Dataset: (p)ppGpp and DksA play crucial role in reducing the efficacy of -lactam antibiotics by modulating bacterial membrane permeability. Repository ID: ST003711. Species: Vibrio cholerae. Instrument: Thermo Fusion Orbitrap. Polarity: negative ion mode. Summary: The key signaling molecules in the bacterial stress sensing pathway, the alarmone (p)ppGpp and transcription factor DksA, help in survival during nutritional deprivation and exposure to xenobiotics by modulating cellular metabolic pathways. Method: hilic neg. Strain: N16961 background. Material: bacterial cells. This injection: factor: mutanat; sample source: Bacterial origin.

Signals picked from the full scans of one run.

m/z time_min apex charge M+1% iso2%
171.0063 6.19 2.1e6 1 3 1
229.0120 6.19 1.5e6 1 5 2
401.0257 6.19 1.7e5 1 9 -
535.0847 6.19 1.3e5 2 43 -
275.0887 6.19 1.3e5 1 12 -
305.0281 6.19 1.3e5 1 7 -
74.0246 6.19 8.2e4 - - -
588.6560 6.19 7.2e4 - - -
459.0313 6.19 6.2e4 - - -
300.0491 6.22 4.1e5 1 8 -
524.6265 6.22 2.9e5 2 44 -
347.0399 6.22 2.4e5 1 9 -
138.9800 6.22 1.1e5 - - -
318.5119 6.22 8.2e4 - - -
243.0988 6.22 7.9e4 - - -
217.0830 6.22 7.2e4 - - -
164.0386 6.22 6.1e4 - - -
145.0617 6.25 2.0e5 - - -
290.0996 6.25 1.0e5 - - -
322.0447 6.28 4.8e5 1 9 -
154.9750 6.28 4.7e5 1 2 1
326.9889 6.28 2.6e5 1 7 -
324.9733 6.28 1.5e5 1 5 -
429.0207 6.28 7.5e4 - - -
384.9946 6.28 6.9e4 - - -
362.0509 6.31 4.7e5 1 11 2
289.0332 6.31 1.7e5 1 9 -
266.9678 6.31 1.7e5 - - -
268.9835 6.31 1.3e5 - - -
131.0461 6.31 1.3e5 - - -
104.0351 6.31 1.2e5 - - -
428.8564 6.31 9.4e4 - - -
420.0217 6.31 6.8e4 - - -
236.9572 6.31 6.3e4 - - -
96.9695 6.34 3.7e6 1 0 1
259.0226 6.34 3.1e6 1 7 2
194.9465 6.34 1.1e6 1 0 2
356.9995 6.34 8.4e5 1 7 2
78.9589 6.34 6.8e5 - - -
176.9359 6.34 6.2e5 - - -
292.9236 6.34 2.8e5 - - -
232.9025 6.34 1.5e5 - - -
305.0689 6.34 1.1e5 2 22 -
519.0524 6.34 1.0e5 1 12 -
196.8949 6.34 9.3e4 - - -
454.9765 6.34 8.6e4 - - -
252.9522 6.34 7.2e4 - - -
394.9554 6.34 6.5e4 - - -
492.9324 6.34 6.4e4 - - -
214.0487 6.37 3.9e6 1 5 1
312.0257 6.37 4.5e5 1 6 -
474.0785 6.37 1.0e5 - - -
611.1451 6.37 9.9e4 1 27 -
349.9815 6.37 8.6e4 - - -
447.9585 6.37 6.7e4 - - -
191.0197 6.43 8.4e5 - - -
460.2051 6.43 2.9e5 1 18 -
330.8795 6.43 1.4e5 - - -
389.1680 6.46 2.3e5 1 19 -
111.0086 6.46 6.9e4 - - -
425.0809 6.49 8.2e4 1 19 -
368.8354 6.49 6.6e4 - - -
98.9667 6.52 1.4e5 - - -
134.8945 6.52 1.0e5 - - -
170.9021 6.52 9.3e4 - - -
108.9018 6.52 8.6e4 - - -
318.1308 6.52 6.7e4 - - -
154.0621 6.61 1.3e5 1 7 -
563.1832 6.70 9.7e4 1 27 -
503.1621 6.70 8.9e4 1 23 -
89.0242 6.70 7.7e4 - - -
155.0016 6.81 7.5e4 - - -
116.9723 6.81 6.8e4 - - -
235.0759 6.84 7.2e4 - - -
665.2151 6.90 9.2e4 1 30 -
189.0880 6.90 6.4e4 - - -
294.9032 7.05 2.5e5 1 5 24
128.9594 7.05 1.2e5 - - -
158.9699 7.05 7.9e4 - - -
156.9908 7.08 3.0e7 1 4 8
142.9751 7.08 3.4e6 1 3 8
352.9450 7.08 2.9e6 1 9 22
254.9680 7.08 1.9e6 1 6 16
450.9220 7.08 1.2e6 1 12 27
310.9345 7.08 8.1e5 1 7 20
408.9115 7.08 6.9e5 1 8 25
338.9293 7.08 6.2e5 1 7 21
548.8991 7.08 4.2e5 - - -
506.8885 7.08 3.6e5 1 12 36
436.9064 7.08 3.1e5 1 9 30
240.9523 7.08 2.9e5 1 4 14
392.8802 7.08 2.4e5 1 8 25
132.9463 7.08 2.3e5 - - -
588.8344 7.08 2.1e5 1 10 42
686.8114 7.08 2.0e5 1 12 49
490.8573 7.08 1.6e5 1 8 32
394.8957 7.08 1.6e5 1 8 33
646.8763 7.08 1.4e5 - - -
296.9188 7.08 1.4e5 - - -
550.8972 7.08 1.3e5 - - -
534.8836 7.08 1.2e5 - - -
492.8726 7.08 9.9e4 1 8 33
784.7888 7.08 8.5e4 - - -
604.8658 7.08 8.4e4 - - -
328.9007 7.08 7.1e4 - - -
324.9138 7.08 6.9e4 - - -
134.9433 7.08 6.8e4 - - -
452.9015 7.08 6.8e4 - - -
648.8555 7.08 6.4e4 - - -
574.8187 7.08 6.2e4 - - -
550.8785 7.08 6.2e4 - - -
434.9481 7.11 5.1e5 - - -
532.9252 7.11 1.9e5 - - -
320.9971 7.13 1.9e6 1 8 7
238.9940 7.13 1.4e6 - - -
336.9711 7.13 1.1e6 - - -
278.9866 7.13 4.1e5 - - -
306.9815 7.13 3.4e5 - - -
294.9605 7.13 3.3e5 - - -
322.9554 7.13 2.0e5 - - -
224.9783 7.13 1.8e5 - - -
338.9692 7.13 1.6e5 - - -
598.9548 7.13 1.2e5 - - -
278.9292 7.13 1.1e5 - - -
240.9922 7.13 1.0e5 - - -
403.0001 7.16 1.4e6 - - -
485.0032 7.16 8.4e5 1 14 -
360.9897 7.16 4.0e5 - - -
442.9928 7.16 2.5e5 - - -
470.9876 7.16 2.3e5 - - -
590.9679 7.16 1.8e5 - - -
508.9646 7.16 1.8e5 - - -
552.9910 7.16 1.5e5 - - -
524.9958 7.16 1.3e5 - - -
426.9616 7.16 9.7e4 - - -
664.9840 7.16 8.9e4 - - -
346.9740 7.16 6.7e4 - - -
116.9723 7.19 4.5e5 - - -
112.9855 7.19 2.3e5 - - -
124.0014 7.19 1.9e5 - - -
634.9940 7.19 1.0e5 - - -
178.9727 7.19 6.3e4 - - -
248.9970 7.22 1.8e5 - - -
140.9958 7.22 1.5e5 - - -
362.9820 7.25 1.9e5 1 10 -
118.9694 7.25 1.4e5 - - -
444.9849 7.25 1.2e5 - - -
696.9895 7.25 1.1e5 - - -
627.9760 7.25 1.1e5 1 26 -
586.9746 7.25 8.1e4 2 36 -
680.9581 7.25 7.4e4 1 21 -
282.9579 7.25 7.0e4 - - -
140.9965 7.28 2.4e5 - - -
276.9919 7.28 1.9e5 - - -
560.9781 7.28 1.9e5 1 13 -
358.9951 7.28 1.8e5 - - -
413.0032 7.28 1.5e5 - - -
778.9929 7.28 9.4e4 - - -
605.0044 7.28 8.7e4 - - -
127.0011 7.31 7.6e6 1 3 1
209.0044 7.31 1.3e6 - - -
331.0001 7.31 2.7e5 1 13 -
141.0380 7.31 2.3e5 - - -
478.9749 7.31 1.3e5 - - -
396.9719 7.31 1.2e5 - - -
141.0355 7.31 9.8e4 - - -
140.9988 7.31 9.5e4 - - -
614.9864 7.31 8.8e4 - - -
291.0076 7.34 3.2e6 1 7 2
345.0157 7.34 2.1e6 - - -
427.0188 7.34 1.2e6 1 10 2
410.9875 7.34 6.8e5 - - -
642.9813 7.34 2.0e5 1 19 -
440.9981 7.34 1.3e5 1 11 -
495.0063 7.34 1.3e5 1 17 -
832.9843 7.34 1.2e5 - - -
523.0013 7.34 1.2e5 - - -
264.0161 7.34 1.2e5 - - -
709.9794 7.34 1.2e5 1 17 -
772.9949 7.34 9.6e4 - - -
762.9612 7.34 8.6e4 1 26 -
373.0106 7.37 3.1e6 1 10 2
656.9969 7.37 1.3e6 1 17 -
619.0200 7.37 9.6e5 - - -
492.9906 7.37 8.8e5 1 11 3
821.0035 7.37 8.6e5 1 21 5
701.0232 7.37 5.8e5 1 19 -
780.0020 7.37 2.1e5 1 22 -
280.9787 7.37 1.8e5 - - -
750.9808 7.37 1.6e5 1 17 -
806.9876 7.37 1.5e5 1 20 -
724.9845 7.37 1.5e5 1 20 17
791.9826 7.37 1.5e5 - - -
888.9911 7.37 1.4e5 - - -
510.0255 7.37 1.2e5 1 18 -
690.9921 7.37 1.2e5 1 20 -
698.5005 7.37 1.2e5 2 42 -
944.5103 7.37 9.8e4 - - -
731.9926 7.37 9.8e4 1 13 -
920.0466 7.37 9.3e4 - - -
970.9942 7.37 9.0e4 1 32 -
860.9960 7.37 8.7e4 - - -
813.9961 7.37 7.7e4 - - -
873.9862 7.37 7.7e4 - - -
895.9992 7.37 6.9e4 - - -
390.0341 7.37 6.1e4 - - -
739.0002 7.40 9.8e5 1 21 4
985.0100 7.40 4.3e5 1 24 7
697.9984 7.40 3.1e5 1 16 -
591.0251 7.40 2.9e5 1 16 -
615.9954 7.40 2.5e5 2 38 -
141.0323 7.40 1.7e5 - - -
926.9678 7.40 1.6e5 1 25 -
727.0196 7.40 1.6e5 2 46 -
141.0010 7.40 1.6e5 - - -
862.0053 7.40 1.4e5 - - -
844.9646 7.40 1.4e5 - - -
668.9778 7.40 1.3e5 - - -
649.9892 7.40 1.0e5 - - -
973.0295 7.40 9.6e4 2 63 -
739.5020 7.40 9.1e4 - - -
914.9876 7.40 7.2e4 2 67 -
210.0078 7.40 6.9e4 - - -
761.0131 7.40 6.7e4 2 57 -
932.5298 7.40 6.4e4 - - -
862.5061 7.40 6.1e4 - - -
537.0168 7.43 1.5e6 1 15 4
574.9937 7.43 1.2e6 1 14 -
961.0487 7.43 2.9e5 1 28 8
783.0264 7.43 2.5e5 1 21 -
865.0297 7.43 1.3e5 1 26 -
608.9902 7.43 1.1e5 - - -
657.4987 7.43 9.4e4 - - -
140.5737 7.43 8.5e4 - - -
850.5265 7.43 8.2e4 - - -
891.5279 7.43 7.6e4 2 59 -
802.0146 7.43 7.5e4 - - -
843.0170 7.43 7.3e4 - - -
141.4618 7.43 7.1e4 - - -
854.9982 7.43 6.7e4 - - -
364.9792 7.43 6.4e4 - - -
141.0168 7.46 1.1e8 1 4 1
305.0233 7.46 3.3e7 1 9 1
387.0263 7.46 2.6e7 1 11 2
223.0201 7.46 1.8e7 1 7 1
469.0293 7.46 1.6e7 1 13 3
551.0325 7.46 1.1e7 1 14 3
633.0355 7.46 6.5e6 1 17 4
715.0386 7.46 3.9e6 1 20 5
455.0137 7.46 2.0e6 1 12 3
797.0421 7.46 1.3e6 1 22 6
509.0218 7.46 8.6e5 - - -
903.0065 7.46 7.6e5 1 23 6
879.0454 7.46 6.4e5 1 27 -
124.0015 7.46 2.3e5 - - -
809.0227 7.46 2.3e5 1 16 -
891.0258 7.46 2.0e5 1 23 -
346.0190 7.46 1.9e5 - - -
768.0215 7.46 1.9e5 2 48 -
850.0247 7.46 1.9e5 1 20 -
141.4636 7.46 1.8e5 - - -
140.5720 7.46 1.7e5 - - -
620.0234 7.46 1.7e5 - - -
112.9855 7.46 1.3e5 - - -
932.0280 7.46 1.3e5 - - -
686.0178 7.46 1.3e5 - - -
526.9880 7.46 1.1e5 - - -
944.0082 7.46 1.0e5 - - -
809.5251 7.46 1.0e5 - - -
780.5035 7.46 1.0e5 - - -
838.0435 7.46 9.7e4 2 53 -
821.5055 7.46 8.6e4 - - -
411.9909 7.46 6.9e4 1 28 -
903.5086 7.46 6.1e4 - - -
731.0128 7.49 3.0e5 1 24 -
140.9965 7.49 2.1e5 - - -
141.0367 7.49 2.0e5 - - -
813.0161 7.49 1.4e5 - - -
533.9923 7.49 7.5e4 - - -
756.0405 7.49 6.7e4 - - -
263.0127 7.52 1.8e6 - - -
403.0001 7.52 9.8e5 1 11 5
567.0064 7.52 8.7e5 1 14 4
485.0032 7.52 8.1e5 1 15 6
320.9971 7.52 8.1e5 1 8 8
649.0097 7.52 5.9e5 1 18 -
99.0062 7.52 5.9e5 - - -
181.0094 7.52 4.6e5 - - -
672.9713 7.52 1.9e5 1 20 -
590.9676 7.52 1.6e5 1 13 -
238.9940 7.52 1.4e5 - - -
754.9740 7.52 1.2e5 - - -
552.9909 7.52 1.2e5 - - -
918.9803 7.52 1.1e5 - - -
836.9777 7.52 1.0e5 - - -
524.9959 7.52 9.9e4 - - -
470.9877 7.52 9.8e4 - - -
634.9944 7.52 9.2e4 - - -
746.9876 7.52 9.0e4 - - -
895.0190 7.52 8.9e4 - - -
664.9840 7.52 8.7e4 - - -
582.9805 7.52 6.6e4 - - -
306.9816 7.52 6.5e4 - - -
717.9662 7.52 6.4e4 - - -
716.9968 7.52 6.1e4 - - -
360.9897 7.55 2.3e5 - - -
328.9844 7.55 2.1e5 - - -
246.9813 7.55 2.1e5 - - -
442.9928 7.55 1.7e5 1 12 -
508.9645 7.55 1.5e5 - - -
278.9866 7.55 1.3e5 - - -
532.9832 7.55 9.2e4 - - -
426.9615 7.55 8.4e4 - - -
450.9801 7.55 7.7e4 - - -
262.9553 7.63 7.8e4 - - -
145.0981 8.52 4.1e5 1 6 -
133.0141 8.52 8.0e4 1 7 -
96.9696 8.58 2.0e5 - - -
173.1043 8.61 1.5e5 1 7 -
122.0246 9.17 6.9e4 - - -
116.9723 10.65 7.0e4 - - -
122.0246 10.70 6.7e4 - - -
122.0246 11.86 6.6e4 - - -
121.0293 12.21 6.1e4 - - -
122.0246 12.63 6.4e4 - - -
122.0246 12.89 7.0e4 - - -
122.0246 13.46 7.0e4 - - -
122.0246 14.01 6.6e4 - - -
122.0246 15.93 6.9e4 - - -
217.0031 16.16 1.2e5 - - -
122.0246 17.56 6.6e4 - - -
75.0086 18.44 6.5e4 - - -
89.0242 18.50 6.9e4 - - -
122.0246 18.97 7.4e4 - - -
227.0049 19.32 1.1e5 - - -
297.1531 19.41 3.3e5 1 18 4
311.1689 19.44 9.4e5 1 18 5
325.1845 19.47 8.1e5 1 19 5
339.2001 19.47 2.1e5 1 18 3
279.2331 19.47 1.1e5 1 15 -
255.2331 19.50 1.0e6 1 18 1
281.2488 19.50 2.1e5 1 18 -
283.2644 19.53 9.5e5 1 19 2
166.9836 19.59 1.4e5 1 3 -
132.9463 20.27 1.6e5 - - -
134.8945 20.30 7.5e4 - - -
195.8108 21.92 6.7e4 - - -
197.8079 22.01 9.0e4 - - -
128.9594 22.48 6.6e4 - - -
